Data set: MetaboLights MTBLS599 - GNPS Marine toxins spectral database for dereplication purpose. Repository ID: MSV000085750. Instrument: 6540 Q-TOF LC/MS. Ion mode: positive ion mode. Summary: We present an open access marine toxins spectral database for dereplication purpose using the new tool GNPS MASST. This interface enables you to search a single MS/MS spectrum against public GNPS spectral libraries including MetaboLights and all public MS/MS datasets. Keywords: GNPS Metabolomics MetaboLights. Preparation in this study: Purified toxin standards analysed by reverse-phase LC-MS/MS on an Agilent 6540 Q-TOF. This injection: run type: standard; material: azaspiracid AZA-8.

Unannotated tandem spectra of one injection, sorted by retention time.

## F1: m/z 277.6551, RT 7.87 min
(89.0591,100) (62.9285,82)
(71.0850,44) (67.0536,42)
(69.0694,39) (81.0696,37)
(95.0850,36) (70.0651,28)
(64.9269,28) (87.0435,27)

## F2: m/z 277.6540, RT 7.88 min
(89.0591,100) (62.9286,90)
(69.0693,46) (71.0852,45)
(67.0540,43) (64.9265,41)
(95.0847,39) (81.0691,38)
(83.0854,32) (109.1005,30)

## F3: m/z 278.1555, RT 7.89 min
(89.0595,100) (62.9285,79)
(69.0696,47) (71.0851,46)
(81.0696,45) (95.0853,38)
(67.0539,37) (64.9266,31)
(83.0848,29) (70.0656,27)

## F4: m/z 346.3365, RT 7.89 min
(89.0592,100) (62.9283,75)
(67.0537,46) (71.0851,42)
(64.9267,37) (81.0693,37)
(69.0693,36) (95.0852,34)
(70.0647,28) (91.0536,27)

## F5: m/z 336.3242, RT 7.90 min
(89.0591,100) (62.9287,90)
(71.0851,62) (81.0692,52)
(69.0691,43) (95.0845,43)
(64.9266,39) (91.0536,37)
(67.0537,37) (83.0849,35)

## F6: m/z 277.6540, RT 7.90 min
(89.0589,100) (62.9285,91)
(95.0846,53) (71.0852,50)
(81.0693,48) (67.0539,45)
(69.0696,42) (83.0850,32)
(64.9266,30) (109.1001,29)

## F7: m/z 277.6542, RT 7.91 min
(89.0592,100) (62.9283,90)
(67.0536,63) (81.0692,53)
(69.0694,48) (95.0847,44)
(64.9261,42) (71.0853,37)
(83.0850,34) (73.0279,32)

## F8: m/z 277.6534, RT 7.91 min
(89.0593,100) (62.9284,82)
(67.0537,58) (71.0850,49)
(69.0697,46) (81.0690,42)
(95.0846,40) (64.9264,39)
(77.0380,33) (70.0649,30)

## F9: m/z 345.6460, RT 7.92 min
(89.0592,100) (62.9286,85)
(95.0845,45) (71.0848,44)
(81.0691,39) (69.0696,38)
(64.9267,35) (67.0538,34)
(70.0651,32) (109.0995,30)

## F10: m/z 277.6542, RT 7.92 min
(89.0593,100) (62.9287,84)
(71.0853,50) (81.0698,48)
(69.0693,47) (95.0847,44)
(67.0534,41) (64.9266,33)
(77.0381,33) (83.0847,29)

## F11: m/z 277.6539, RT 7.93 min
(89.0595,100) (62.9284,80)
(95.0847,46) (64.9264,43)
(71.0849,42) (67.0536,42)
(81.0698,39) (69.0694,38)
(83.0851,34) (77.0383,28)

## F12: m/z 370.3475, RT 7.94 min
(89.0595,100) (62.9284,88)
(69.0695,49) (81.0693,46)
(71.0849,46) (67.0533,38)
(95.0849,37) (64.9269,34)
(83.0849,28) (283.2621,27)

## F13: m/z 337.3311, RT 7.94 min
(89.0593,100) (62.9285,84)
(71.0852,56) (81.0688,55)
(95.0844,46) (69.0694,46)
(67.0535,42) (64.9267,39)
(283.2625,34) (83.0854,34)

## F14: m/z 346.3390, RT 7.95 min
(89.0592,100) (62.9287,91)
(71.0849,49) (81.0697,43)
(69.0696,40) (95.0847,40)
(67.0541,38) (64.9264,34)
(283.2619,32) (109.1004,31)

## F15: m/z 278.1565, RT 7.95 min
(89.0592,100) (62.9287,82)
(71.0853,48) (81.0696,43)
(95.0846,43) (69.0694,38)
(67.0538,36) (64.9266,34)
(77.0379,29) (83.0847,28)

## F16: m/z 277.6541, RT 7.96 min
(89.0594,100) (62.9286,90)
(71.0850,50) (81.0693,48)
(69.0694,46) (64.9267,45)
(67.0535,41) (95.0851,39)
(83.0850,38) (71.0484,36)

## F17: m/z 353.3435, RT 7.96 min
(89.0591,100) (62.9288,72)
(71.0854,41) (69.0692,37)
(67.0539,37) (95.0848,36)
(64.9266,33) (81.0693,32)
(283.2617,29) (77.0381,27)

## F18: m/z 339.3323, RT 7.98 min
(89.0590,100) (62.9284,75)
(71.0848,46) (69.0694,43)
(95.0854,43) (67.0538,42)
(81.0693,36) (64.9265,35)
(83.0848,30) (87.0436,29)

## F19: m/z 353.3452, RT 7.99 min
(89.0592,100) (62.9285,77)
(81.0689,51) (71.0851,43)
(67.0538,41) (69.0693,37)
(95.0845,36) (64.9271,33)
(83.0847,30) (70.0649,30)

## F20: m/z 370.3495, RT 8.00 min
(89.0592,100) (62.9285,79)
(81.0692,40) (69.0693,40)
(67.0536,39) (71.0851,39)
(95.0847,38) (64.9268,33)
(87.0436,29) (83.0848,29)

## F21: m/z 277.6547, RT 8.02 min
(89.0591,100) (62.9286,88)
(71.0849,49) (67.0534,48)
(81.0692,44) (69.0693,42)
(64.9265,39) (95.0843,36)
(77.0383,32) (109.1003,31)

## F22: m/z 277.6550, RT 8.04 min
(89.0591,100) (62.9284,63)
(71.0853,47) (69.0695,45)
(67.0537,39) (95.0846,38)
(81.0695,34) (83.0851,31)
(64.9264,30) (71.0488,27)

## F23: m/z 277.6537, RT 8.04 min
(89.0591,100) (62.9285,85)
(67.0536,56) (71.0852,48)
(81.0693,46) (95.0847,44)
(69.0692,41) (64.9268,40)
(60.0439,36) (77.0378,29)

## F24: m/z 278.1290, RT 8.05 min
(89.0507,100) (62.9226,83)
(71.0781,50) (95.0758,49)
(60.0385,47) (81.0613,46)
(69.0626,45) (67.0473,42)
(77.0309,35) (64.9205,34)

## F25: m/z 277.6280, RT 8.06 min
(89.0508,100) (62.9228,81)
(71.0786,44) (60.0383,43)
(67.0475,42) (81.0618,42)
(69.0629,41) (95.0759,41)
(64.9206,32) (83.0772,30)

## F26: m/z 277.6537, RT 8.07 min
(89.0593,100) (62.9288,81)
(60.0439,69) (71.0853,49)
(69.0694,38) (64.9269,36)
(67.0537,36) (81.0691,35)
(95.0848,33) (109.0999,28)

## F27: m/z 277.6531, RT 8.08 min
(89.0594,100) (62.9285,88)
(60.0439,66) (95.0843,47)
(71.0852,44) (69.0695,44)
(67.0536,43) (81.0693,43)
(83.0848,39) (64.9266,38)

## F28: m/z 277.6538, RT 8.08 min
(89.0592,100) (62.9285,82)
(60.0440,63) (71.0849,48)
(67.0537,46) (69.0690,46)
(81.0691,39) (95.0851,38)
(83.0849,36) (64.9266,34)

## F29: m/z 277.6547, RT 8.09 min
(89.0590,100) (62.9284,89)
(71.0848,55) (60.0442,51)
(67.0538,47) (69.0697,44)
(95.0849,44) (64.9265,40)
(81.0695,38) (83.0851,30)

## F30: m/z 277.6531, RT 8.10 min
(89.0590,100) (62.9283,75)
(71.0851,61) (60.0440,52)
(95.0848,43) (69.0694,42)
(67.0537,42) (81.0691,38)
(64.9266,37) (91.0534,32)
